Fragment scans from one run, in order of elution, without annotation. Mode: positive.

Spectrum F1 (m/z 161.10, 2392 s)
60.0458:39 69.8937:38 119.0196:306 133.0656:75 137.0297:107 161.0967:999

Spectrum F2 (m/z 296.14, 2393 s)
52.0599:54 88.0766:179 184.0200:999 212.8970:85 240.0831:346 296.1426:84

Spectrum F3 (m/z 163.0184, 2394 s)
67.8997:27 82.0726:30 85.8939:26 105.0344:237 121.0086:37 139.0193:45 163.0188:999

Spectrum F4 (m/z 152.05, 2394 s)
58.0663:106 59.0740:194 72.9902:13 83.9866:15 95.0863:15 134.8944:17 152.0478:999

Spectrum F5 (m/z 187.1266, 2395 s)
83.0863:151 88.0225:999 130.9389:80 187.1270:974

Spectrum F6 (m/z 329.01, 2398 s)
98.9851:999 174.9930:279 176.9899:202 252.9976:56

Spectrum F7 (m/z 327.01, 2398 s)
98.9850:999 174.9928:560 251.0009:232

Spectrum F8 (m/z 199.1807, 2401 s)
69.0708:127 74.0975:999 100.0766:270 111.1176:171 199.1814:779

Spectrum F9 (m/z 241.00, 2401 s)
67.9014:145 75.9885:183 112.9305:155 213.9932:999 223.9765:228 232.0040:664

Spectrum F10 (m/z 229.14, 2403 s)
83.0865:867 93.1146:441 123.0090:506 128.9546:595 129.0556:999 147.0656:579 173.1633:480

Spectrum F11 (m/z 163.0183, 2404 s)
61.8896:39 101.8668:57 105.0344:300 121.0087:51 139.0189:116 163.0189:999

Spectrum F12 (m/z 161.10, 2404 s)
67.0885:36 111.8569:35 119.0194:265 122.8372:46 133.0654:210 161.0967:999

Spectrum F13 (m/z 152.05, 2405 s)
58.0662:128 59.0741:128 107.0860:16 134.0603:19 152.0478:999

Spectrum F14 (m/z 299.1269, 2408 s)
57.0710:54 130.9391:476 153.0138:55 187.0019:999 243.0642:216

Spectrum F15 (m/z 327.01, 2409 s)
98.9851:999 174.9928:480 251.0008:207

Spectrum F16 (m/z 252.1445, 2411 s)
58.6626:36 60.4278:32 62.7345:32 93.2443:35 98.9850:709 104.1076:319 252.1443:999

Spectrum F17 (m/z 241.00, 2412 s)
132.9765:210 187.2247:221 207.0549:228 213.9932:999 223.9777:498 232.0049:426

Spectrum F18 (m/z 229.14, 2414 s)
83.0868:999 111.0449:478 128.9537:265 129.0556:290 147.0656:381

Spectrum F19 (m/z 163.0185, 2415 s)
85.9370:31 105.0343:327 121.0086:43 139.0186:133 163.0189:999

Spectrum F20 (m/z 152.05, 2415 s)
58.0663:157 59.0741:185 93.8589:16 107.0866:19 152.0480:999

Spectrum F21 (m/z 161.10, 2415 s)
82.0162:52 119.0197:427 120.0203:68 133.0655:103 137.0302:81 161.0969:999

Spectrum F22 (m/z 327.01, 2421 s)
98.9851:999 174.9929:496 251.0007:169

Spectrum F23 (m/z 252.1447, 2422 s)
63.0014:56 72.0074:46 86.9575:52 98.9849:913 104.1078:348 205.1229:110 233.1183:370 234.1214:72 252.1445:999

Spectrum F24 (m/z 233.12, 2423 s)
69.0345:64 112.0742:54 121.0291:41 144.9936:119 149.0604:712 150.0639:43 205.1233:999 206.1270:81 233.1180:551

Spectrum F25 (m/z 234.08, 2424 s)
69.0346:75 112.0741:96 144.9936:340 149.0604:819 150.0639:123 205.1234:999 206.1268:299 234.0775:416

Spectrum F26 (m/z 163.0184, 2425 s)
105.0343:265 121.0085:72 139.0185:175 163.0190:999

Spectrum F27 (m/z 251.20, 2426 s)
98.9851:239 136.0627:48 149.0605:259 205.1232:421 223.9774:42 233.1182:999 234.1221:111 241.9882:79 251.2018:109

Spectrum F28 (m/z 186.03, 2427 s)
83.0866:69 88.0226:470 163.0189:999 181.0295:870

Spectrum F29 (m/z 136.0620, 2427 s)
76.9353:8 91.8744:8 136.0625:999

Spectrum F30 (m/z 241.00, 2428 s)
76.0715:71 126.0370:96 213.9937:999 223.9781:545 232.0039:731

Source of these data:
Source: Geodermatophilaceae_bacterium
Acquired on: Q Exactive
Preparation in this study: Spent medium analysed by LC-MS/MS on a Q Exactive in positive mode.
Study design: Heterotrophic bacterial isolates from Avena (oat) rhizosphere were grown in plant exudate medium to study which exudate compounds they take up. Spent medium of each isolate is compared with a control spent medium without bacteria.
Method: Q Exactive, positive mode, LC-MS/MS
Strain: URHB0062
Treatment: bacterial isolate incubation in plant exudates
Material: spent medium
Data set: Avena isolates exudates uptake
